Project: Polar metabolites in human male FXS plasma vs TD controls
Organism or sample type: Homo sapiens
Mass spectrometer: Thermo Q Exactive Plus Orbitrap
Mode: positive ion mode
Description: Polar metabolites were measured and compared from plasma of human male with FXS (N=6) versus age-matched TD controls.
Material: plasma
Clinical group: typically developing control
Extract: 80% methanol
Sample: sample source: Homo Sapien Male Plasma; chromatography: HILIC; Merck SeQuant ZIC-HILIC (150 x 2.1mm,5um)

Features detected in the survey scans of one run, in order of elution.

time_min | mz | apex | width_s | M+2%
8.77 | 496.339 | 1.0e5 | 23 | -
8.79 | 347.017 | 3.9e5 | 29 | -
8.79 | 362.113 | 3.9e5 | 11 | -
8.79 | 141.066 | 1.6e5 | 27 | -
8.79 | 673.058 | 1.5e5 | 11 | -
8.79 | 863.493 | 1.3e5 | 11 | -
8.79 | 292.114 | 9.6e4 | 23 | -
8.79 | 262.050 | 9.5e4 | 14 | -
8.79 | 130.098 | 8.4e4 | 13 | -
8.82 | 334.082 | 5.2e5 | 11 | -
8.82 | 966.439 | 4.9e5 | 43 | -
8.82 | 650.131 | 3.7e5 | 10 | -
8.82 | 908.941 | 3.6e5 | 10 | -
8.82 | 915.891 | 2.9e5 | 17 | -
8.82 | 869.799 | 2.1e5 | 14 | -
8.82 | 671.060 | 1.9e5 | 10 | -
8.84 | 915.786 | 3.6e5 | 14 | -
8.84 | 966.216 | 2.9e5 | 7 | -
8.84 | 959.326 | 2.7e5 | 17 | -
8.84 | 180.138 | 8.0e4 | 10 | -
8.84 | 105.045 | 7.2e4 | 75 | -
8.86 | 966.718 | 5.0e5 | 10 | -
8.86 | 966.607 | 4.9e5 | 11 | -
8.86 | 966.496 | 4.8e5 | 13 | -
8.86 | 286.103 | 2.9e5 | 10 | -
8.86 | 915.470 | 2.9e5 | 17 | -
8.86 | 909.046 | 2.1e5 | 17 | -
8.86 | 965.720 | 1.3e5 | 7 | -
8.86 | 428.275 | 1.2e5 | 104 | -
8.89 | 870.046 | 3.4e5 | 11 | -
8.89 | 869.947 | 2.9e5 | 19 | -
8.89 | 870.098 | 2.5e5 | 30 | -
8.89 | 869.997 | 2.5e5 | 13 | -
8.89 | 915.943 | 1.5e5 | 13 | -
8.89 | 307.113 | 1.4e5 | 20 | -
8.91 | 915.576 | 4.6e5 | 10 | -
8.91 | 915.680 | 3.2e5 | 20 | -
8.91 | 915.522 | 2.7e5 | 17 | -
8.91 | 908.834 | 2.5e5 | 24 | -
8.91 | 154.097 | 7.9e4 | 81 | -
